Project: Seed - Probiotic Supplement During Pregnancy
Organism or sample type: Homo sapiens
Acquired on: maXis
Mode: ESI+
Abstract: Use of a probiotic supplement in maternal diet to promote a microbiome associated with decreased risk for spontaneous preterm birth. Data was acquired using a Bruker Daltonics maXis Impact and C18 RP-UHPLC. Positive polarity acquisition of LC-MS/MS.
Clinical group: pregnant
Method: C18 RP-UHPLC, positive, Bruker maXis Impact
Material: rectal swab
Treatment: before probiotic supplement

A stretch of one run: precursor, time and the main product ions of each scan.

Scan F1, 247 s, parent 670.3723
{"data": [[133.086, 2], [151.073, 2], [197.079, 2], [249.120, 2], [249.147, 4], [327.189, 1], [349.163, 5], [367.205, 2], [385.190, 2], [399.193, 2], [428.198, 1], [667.366, 3], [667.858, 2], [668.366, 3], [670.373, 100]]}

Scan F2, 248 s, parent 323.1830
{"data": [[121.063, 8], [123.044, 5], [135.080, 8], [137.059, 4], [151.109, 5], [160.992, 5], [167.063, 4], [179.001, 4], [191.108, 4], [249.147, 33], [251.149, 5], [263.123, 4], [265.072, 4], [305.173, 10], [307.193, 5], [321.169, 16], [321.217, 6], [323.183, 100]]}

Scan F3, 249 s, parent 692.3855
{"data": [[107.049, 6], [135.118, 6], [163.111, 6], [181.123, 3], [209.119, 21], [227.126, 27], [228.131, 7], [233.076, 4], [248.160, 3], [283.168, 5], [351.211, 5], [383.198, 5], [391.207, 5], [392.216, 3], [467.255, 5], [485.212, 15], [501.174, 3], [692.384, 100]]}

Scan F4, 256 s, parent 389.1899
{"data": [[121.100, 5], [127.114, 5], [135.085, 5], [137.097, 8], [147.081, 5], [153.091, 5], [156.110, 7], [181.100, 5], [217.082, 100], [218.084, 10], [229.075, 7], [251.124, 40], [269.171, 6], [299.130, 5], [373.202, 10], [375.204, 7], [387.235, 45], [389.194, 36]]}

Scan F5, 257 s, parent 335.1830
{"data": [[105.037, 2], [109.104, 1], [123.117, 1], [130.067, 2], [135.108, 1], [147.084, 1], [161.066, 1], [176.068, 1], [177.138, 1], [204.100, 1], [272.199, 2], [320.234, 1], [333.166, 3], [335.182, 100]]}

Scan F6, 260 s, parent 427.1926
{"data": [[93.071, 5], [107.086, 7], [111.083, 6], [114.065, 9], [121.070, 5], [154.125, 6], [177.127, 5], [209.079, 44], [213.044, 9], [217.142, 11], [231.055, 10], [245.138, 5], [265.106, 8], [293.203, 6], [313.127, 5], [351.217, 9], [425.214, 76], [427.191, 100]]}

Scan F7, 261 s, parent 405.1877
{"data": [[83.086, 7], [97.102, 11], [107.085, 5], [123.080, 5], [125.060, 27], [125.097, 18], [143.070, 14], [143.106, 4], [171.101, 15], [199.097, 12], [213.111, 5], [217.107, 12], [227.127, 38], [245.136, 14], [289.138, 5], [387.201, 8], [403.259, 6], [405.186, 100]]}

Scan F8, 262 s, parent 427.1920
{"data": [[81.070, 3], [97.102, 5], [114.069, 4], [141.092, 4], [149.059, 4], [155.104, 3], [209.078, 8], [225.110, 4], [227.061, 3], [245.070, 3], [255.092, 5], [257.102, 3], [273.102, 5], [351.212, 3], [389.140, 3], [424.245, 6], [425.215, 87], [427.192, 100]]}

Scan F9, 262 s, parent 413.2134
{"data": [[107.086, 7], [121.068, 6], [123.081, 6], [125.097, 11], [133.100, 6], [171.104, 6], [181.047, 6], [211.093, 12], [239.125, 10], [245.140, 6], [273.105, 7], [277.102, 8], [367.175, 8], [393.269, 9], [411.200, 7], [411.237, 10], [411.287, 13], [413.213, 100]]}

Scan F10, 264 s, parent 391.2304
{"data": [[83.087, 66], [97.102, 64], [107.087, 25], [111.080, 33], [125.097, 100], [157.088, 44], [171.102, 89], [189.112, 25], [195.113, 48], [203.127, 42], [227.127, 54], [231.121, 32], [237.121, 22], [245.137, 62], [355.215, 22], [373.221, 45], [375.208, 19], [389.191, 69]]}

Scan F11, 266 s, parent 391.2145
{"data": [[105.033, 8], [109.104, 7], [125.073, 10], [135.085, 6], [137.071, 11], [149.063, 6], [179.002, 12], [195.113, 100], [196.117, 12], [213.114, 8], [221.093, 12], [237.123, 35], [239.100, 13], [249.119, 7], [267.135, 10], [348.219, 6], [373.196, 7], [389.193, 23]]}

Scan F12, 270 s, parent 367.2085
{"data": [[121.064, 5], [123.079, 6], [267.158, 6], [307.186, 9], [347.233, 4], [349.200, 8], [365.135, 8], [365.192, 25], [365.233, 12], [367.207, 100]]}

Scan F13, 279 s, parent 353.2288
{"data": [[91.059, 3], [93.072, 3], [95.086, 3], [107.088, 2], [119.086, 2], [127.075, 2], [133.099, 3], [145.105, 3], [160.990, 4], [179.004, 4], [197.015, 5], [229.074, 3], [289.201, 2], [333.180, 3], [333.218, 2], [334.176, 3], [351.213, 30], [353.228, 100]]}

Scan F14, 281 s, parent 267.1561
{"data": [[91.055, 5], [149.133, 3], [173.049, 4], [204.138, 7], [207.137, 13], [249.147, 8], [265.138, 6], [265.200, 7], [267.156, 100]]}

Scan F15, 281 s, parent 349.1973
{"data": [[81.070, 6], [93.070, 10], [109.064, 7], [109.103, 7], [120.079, 10], [145.102, 6], [149.062, 7], [153.091, 6], [155.106, 6], [159.082, 6], [160.991, 12], [233.081, 13], [267.119, 5], [331.186, 5], [347.148, 8], [349.197, 100]]}

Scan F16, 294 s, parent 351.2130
{"data": [[91.056, 3], [105.035, 3], [107.084, 3], [167.111, 3], [171.032, 2], [188.111, 2], [229.082, 2], [332.262, 4], [349.197, 14], [349.241, 3], [349.288, 3], [351.213, 100]]}

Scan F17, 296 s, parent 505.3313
{"data": [[131.085, 2], [145.101, 2], [159.118, 2], [163.077, 3], [181.054, 2], [199.062, 2], [261.108, 5], [262.114, 2], [265.140, 2], [267.091, 3], [267.154, 2], [285.099, 3], [351.171, 2], [435.195, 2], [502.270, 3], [503.256, 8], [503.298, 9], [505.332, 100]]}

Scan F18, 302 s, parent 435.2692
{"data": [[95.086, 1], [97.067, 2], [107.085, 2], [109.103, 2], [123.055, 6], [141.066, 6], [147.116, 2], [167.109, 1], [241.070, 2], [245.067, 2], [389.225, 3], [417.261, 4], [419.287, 2], [432.225, 2], [432.278, 3], [433.217, 12], [433.254, 26], [435.269, 100]]}

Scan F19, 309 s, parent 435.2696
{"data": [[97.103, 2], [107.087, 2], [121.063, 2], [125.098, 2], [135.115, 2], [139.048, 2], [153.091, 2], [181.100, 2], [183.117, 1], [297.130, 1], [317.169, 2], [333.206, 1], [349.196, 1], [417.250, 2], [418.266, 2], [432.285, 2], [433.251, 21], [435.269, 100]]}

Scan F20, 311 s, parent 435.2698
{"data": [[105.068, 1], [121.066, 3], [125.095, 3], [126.094, 2], [149.060, 2], [185.132, 2], [209.115, 3], [227.122, 2], [233.082, 2], [304.238, 1], [322.245, 2], [329.232, 2], [333.202, 3], [335.181, 3], [392.315, 2], [406.319, 2], [433.254, 15], [435.269, 100]]}

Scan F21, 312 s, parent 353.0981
{"data": [[123.078, 3], [157.102, 3], [161.096, 2], [177.044, 2], [179.002, 3], [188.103, 3], [191.109, 3], [197.010, 3], [227.064, 2], [290.222, 3], [333.211, 2], [351.214, 15], [353.097, 100]]}

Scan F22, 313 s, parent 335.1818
{"data": [[69.068, 3], [110.074, 3], [111.081, 3], [124.090, 3], [135.076, 3], [166.124, 7], [222.196, 7], [292.251, 4], [317.210, 3], [333.165, 3], [333.201, 4], [335.181, 100]]}

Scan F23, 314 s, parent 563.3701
{"data": [[125.097, 1], [171.100, 1], [201.129, 1], [227.127, 2], [245.139, 1], [251.128, 1], [261.113, 1], [337.101, 2], [353.190, 1], [363.221, 1], [385.306, 3], [415.229, 1], [419.249, 1], [447.265, 1], [543.319, 1], [560.320, 2], [561.335, 11], [563.370, 100]]}

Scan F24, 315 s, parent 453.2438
{"data": [[125.097, 8], [145.102, 10], [149.132, 6], [163.113, 5], [209.116, 7], [227.126, 9], [261.103, 7], [263.094, 5], [265.143, 8], [335.189, 6], [351.211, 7], [399.317, 6], [400.329, 5], [433.249, 6], [450.249, 6], [451.222, 9], [451.265, 30], [453.243, 100]]}

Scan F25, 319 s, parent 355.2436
{"data": [[147.117, 6], [177.090, 7], [178.999, 5], [183.109, 7], [197.011, 4], [269.137, 5], [275.200, 7], [308.219, 6], [335.181, 4], [353.229, 27], [355.244, 100]]}

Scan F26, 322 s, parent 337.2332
{"data": [[109.066, 4], [147.066, 4], [159.120, 4], [166.123, 4], [172.978, 4], [178.917, 4], [181.079, 4], [185.031, 4], [269.135, 32], [271.207, 4], [272.200, 10], [296.257, 8], [317.206, 4], [335.177, 5], [335.217, 100], [337.231, 49]]}

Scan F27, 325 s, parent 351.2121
{"data": [[105.071, 6], [107.088, 4], [149.059, 7], [189.094, 4], [206.117, 5], [225.106, 7], [241.073, 5], [251.207, 4], [290.203, 8], [308.219, 12], [317.176, 14], [318.177, 5], [335.185, 16], [349.155, 7], [349.194, 16], [349.291, 5], [351.212, 100]]}

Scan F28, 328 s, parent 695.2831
{"data": [[169.101, 7], [253.157, 20], [313.176, 8], [335.164, 6], [351.210, 6], [381.259, 5], [395.181, 10], [455.202, 9], [515.228, 11], [516.227, 5], [575.241, 34], [576.241, 10], [635.262, 57], [636.265, 17], [637.271, 6], [693.352, 5], [693.415, 8], [695.281, 100]]}

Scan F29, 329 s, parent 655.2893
{"data": [[211.094, 15], [227.139, 16], [261.105, 14], [325.187, 16], [339.177, 17], [355.187, 15], [415.211, 17], [437.211, 23], [465.247, 16], [467.222, 24], [475.228, 18], [535.246, 46], [595.271, 60], [596.267, 19], [609.318, 18], [652.368, 16], [652.416, 16], [653.349, 100]]}

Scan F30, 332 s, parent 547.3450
{"data": [[97.103, 15], [107.087, 23], [109.103, 22], [125.095, 72], [171.102, 69], [172.105, 15], [189.112, 33], [217.144, 31], [227.129, 35], [245.141, 20], [307.091, 83], [308.095, 23], [337.101, 18], [359.243, 17], [369.225, 38], [387.236, 63], [529.336, 26], [545.341, 100]]}
